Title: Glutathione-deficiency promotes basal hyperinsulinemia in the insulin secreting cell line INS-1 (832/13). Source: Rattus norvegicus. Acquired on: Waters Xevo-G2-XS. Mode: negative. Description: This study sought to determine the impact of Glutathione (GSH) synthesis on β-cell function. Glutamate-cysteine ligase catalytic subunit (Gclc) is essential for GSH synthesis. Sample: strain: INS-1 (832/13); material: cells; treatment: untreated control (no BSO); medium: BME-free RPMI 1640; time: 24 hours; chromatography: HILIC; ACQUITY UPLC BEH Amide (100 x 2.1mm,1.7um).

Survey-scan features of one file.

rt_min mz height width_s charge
7.86 813.390 4.7e3 2 -
7.86 320.389 4.5e4 2 -
7.86 156.077 1.5e4 4 -
7.86 179.123 5.0e3 3 -
7.86 849.038 4.6e3 2 1
7.87 128.034 6.6e4 3 -
7.87 1138.894 5.2e4 2 3
7.87 196.061 5.1e4 3 1
7.87 444.941 4.4e4 3 -
7.87 342.045 2.4e4 2 1
7.87 443.942 2.3e4 3 -
7.87 216.052 2.1e4 3 -
7.87 853.920 1.5e4 3 2
7.87 172.061 1.3e4 3 -
7.87 404.065 1.2e4 2 -
7.87 380.030 1.0e4 2 -
7.87 362.017 8.9e3 3 1
7.87 649.121 7.5e3 2 1
7.87 665.077 6.8e3 2 -
7.87 683.333 5.9e3 2 -
7.87 445.940 5.1e4 3 -
7.87 446.943 3.0e4 3 -
7.87 854.165 2.3e4 2 2
7.87 1073.007 2.0e4 2 2
7.87 327.051 1.7e4 4 -
7.87 715.000 8.0e3 2 3
7.87 259.020 7.6e3 3 -
7.87 683.130 6.7e3 2 -
7.88 259.024 7.4e3 3 -
7.88 653.155 4.6e3 3 1
7.88 757.686 6.1e4 2 3
7.88 568.260 9.5e3 2 -
7.88 568.010 8.4e3 2 2
7.89 593.524 4.2e4 2 -
7.89 593.272 3.7e4 2 2
7.89 594.023 1.3e4 1 -
7.89 1187.907 1.1e4 2 2
7.89 1198.552 8.7e3 3 2
7.89 290.555 4.9e3 2 -
7.89 799.033 4.8e3 1 3
7.90 518.979 1.1e4 2 -
7.90 1076.549 1.0e4 2 3
7.90 404.095 5.7e3 2 -
7.90 1032.968 6.4e3 3 2
7.90 255.232 5.0e3 4 1
7.91 521.982 5.4e4 3 1
7.91 587.134 3.0e4 3 1
7.91 294.082 2.1e4 2 -
7.91 308.097 5.7e3 2 1
7.91 610.113 2.9e4 2 -
7.91 1154.031 2.2e4 2 2
7.91 436.102 2.1e4 2 -
7.91 639.141 9.8e3 2 1
7.91 769.016 7.4e3 2 3
7.91 306.077 7.0e3 2 -
7.92 465.980 2.7e4 3 1
7.92 772.167 9.2e3 1 -
7.92 665.252 7.1e3 2 1
7.92 618.097 6.8e3 3 1
7.92 494.970 6.2e3 2 -
7.92 811.704 5.1e4 2 3
7.92 387.046 1.8e4 18 1
7.92 855.184 1.5e4 2 1
7.92 518.984 1.3e4 9 -
7.92 340.839 8.3e3 2 -
7.92 869.098 6.7e3 2 3
7.93 313.924 6.7e4 2 -
7.93 136.963 3.1e4 4 -
7.93 400.955 2.4e4 4 -
7.93 633.786 1.4e4 2 2
7.93 652.168 5.9e3 2 -
7.93 418.029 5.8e3 2 -
7.93 579.026 5.7e3 3 -
7.93 353.001 5.7e3 2 -
7.93 158.924 4.4e4 3 -
7.93 634.036 1.7e4 2 -
7.93 248.970 6.8e3 3 -
7.93 634.541 6.1e3 2 -
7.93 805.370 5.4e3 2 3
7.94 484.383 6.7e4 2 -
7.94 542.927 5.3e4 2 1
7.94 504.950 4.5e4 3 -
7.94 564.951 2.2e4 3 1
7.94 251.961 1.5e4 3 2
7.94 403.198 1.5e4 3 -
7.94 575.983 1.5e4 2 -
7.94 487.241 1.0e4 2 -
7.94 566.960 1.0e4 2 -
7.94 520.013 1.0e4 5 -
7.94 493.944 1.0e4 3 -
7.94 134.046 9.2e3 4 -
7.94 487.392 7.7e3 2 -
7.94 272.958 6.5e3 3 -
7.94 966.933 5.6e3 2 -
7.94 602.901 4.9e3 2 -
7.94 480.973 1.0e4 2 1
7.94 629.019 8.5e3 2 1
7.94 441.031 7.4e3 3 -
7.94 278.872 5.0e3 3 -
7.95 520.999 3.3e4 3 -
7.95 742.067 1.0e4 2 1
7.95 416.975 8.3e3 2 -
7.95 218.945 5.4e3 3 -
7.95 309.504 5.0e3 2 -
7.95 372.960 3.8e4 3 -
7.95 355.934 8.9e3 3 -
7.95 236.904 6.9e3 5 -
7.95 218.948 6.3e3 3 -
7.97 534.567 5.6e4 3 2
7.97 772.168 5.6e4 2 1
7.97 1016.463 3.4e4 3 2
7.97 373.946 1.4e4 2 -
7.97 234.914 1.0e4 3 -
7.97 546.540 7.9e3 2 2
7.97 284.039 5.3e3 8 -
7.97 728.178 5.2e3 2 -
7.97 1137.530 1.4e4 3 2
7.97 654.152 6.6e3 2 -
7.98 247.035 1.2e4 2 -
7.98 159.055 7.5e3 2 -
7.98 334.028 5.5e3 3 2
7.98 633.127 6.2e4 2 1
7.98 715.112 6.0e4 3 1
7.98 612.601 4.1e4 2 -
7.98 667.065 3.6e4 2 1
7.98 621.167 3.3e4 3 1
7.98 272.089 2.8e4 2 -
7.98 548.111 2.3e4 3 1
7.98 304.060 1.9e4 3 -
7.98 612.867 1.6e4 2 -
7.98 482.103 1.4e4 2 -
7.98 306.569 1.3e4 2 -
7.98 338.047 1.2e4 2 -
7.98 333.028 1.1e4 2 2
7.98 623.153 1.1e4 2 -
7.98 800.832 8.7e3 2 2
7.98 305.383 8.2e3 1 -
7.98 593.136 7.9e3 2 -
7.98 665.155 7.2e3 3 1
7.98 316.057 6.3e3 2 2
7.98 616.139 6.0e3 1 -
7.98 839.221 5.6e3 2 -
7.98 296.061 5.2e3 2 -
7.98 691.110 5.2e3 3 -
7.98 671.127 4.9e3 2 1
7.99 338.050 9.4e3 2 -
7.99 990.963 7.2e3 2 2
7.99 610.113 2.9e4 6 -
7.99 753.172 1.2e4 4 1
7.99 778.204 5.5e3 3 1
8.00 566.184 1.8e4 2 1
8.00 731.321 9.5e3 2 3
8.00 563.122 9.1e3 3 -
8.00 438.083 6.8e3 2 -
8.00 796.218 4.6e3 3 1
8.00 552.167 1.5e4 2 1
8.00 520.570 1.1e4 2 1
8.00 587.133 9.3e3 13 1
8.00 204.050 4.7e3 11 -
8.00 1050.232 4.7e3 2 2
8.01 308.099 2.3e4 13 -
8.01 584.140 1.3e4 2 1
8.01 744.172 9.8e3 2 -
8.01 755.176 8.9e3 2 1
8.01 132.029 8.4e3 13 -
8.01 1050.489 8.2e3 2 2
8.01 495.955 7.1e3 5 -
8.01 555.065 6.4e3 2 -
8.01 540.053 6.0e3 8 -
8.01 771.183 5.1e3 3 -
8.01 402.010 4.2e4 2 -
8.01 538.152 2.2e4 2 1
8.01 482.199 1.6e4 2 -
8.01 881.854 1.3e4 2 2
8.01 217.119 9.0e3 4 -
8.01 280.105 7.1e3 8 -
8.01 384.000 5.5e3 2 -
8.01 581.167 5.2e3 3 -
8.01 585.953 5.1e3 3 -
8.01 520.140 4.8e3 2 -
8.02 480.945 6.3e4 3 -
8.02 145.375 1.4e4 1 -
8.02 461.949 1.4e4 2 -
8.02 881.861 1.3e4 2 2
8.02 497.972 8.2e3 4 -
8.02 280.101 7.3e3 13 -
8.02 524.134 6.5e3 2 -
8.02 151.118 6.1e3 3 -
8.02 1091.248 5.6e3 2 -
8.02 319.062 5.5e3 4 -
8.02 1091.000 5.0e3 2 -
8.02 706.147 3.0e4 2 1
8.02 546.071 2.6e4 2 2
8.02 356.385 2.2e4 2 3
8.02 669.151 2.0e4 4 1
8.02 535.316 1.5e4 2 -
8.02 1093.163 9.5e3 2 1
8.02 547.066 8.8e3 2 -
8.02 991.212 7.0e3 2 -
8.02 662.154 6.3e3 2 -
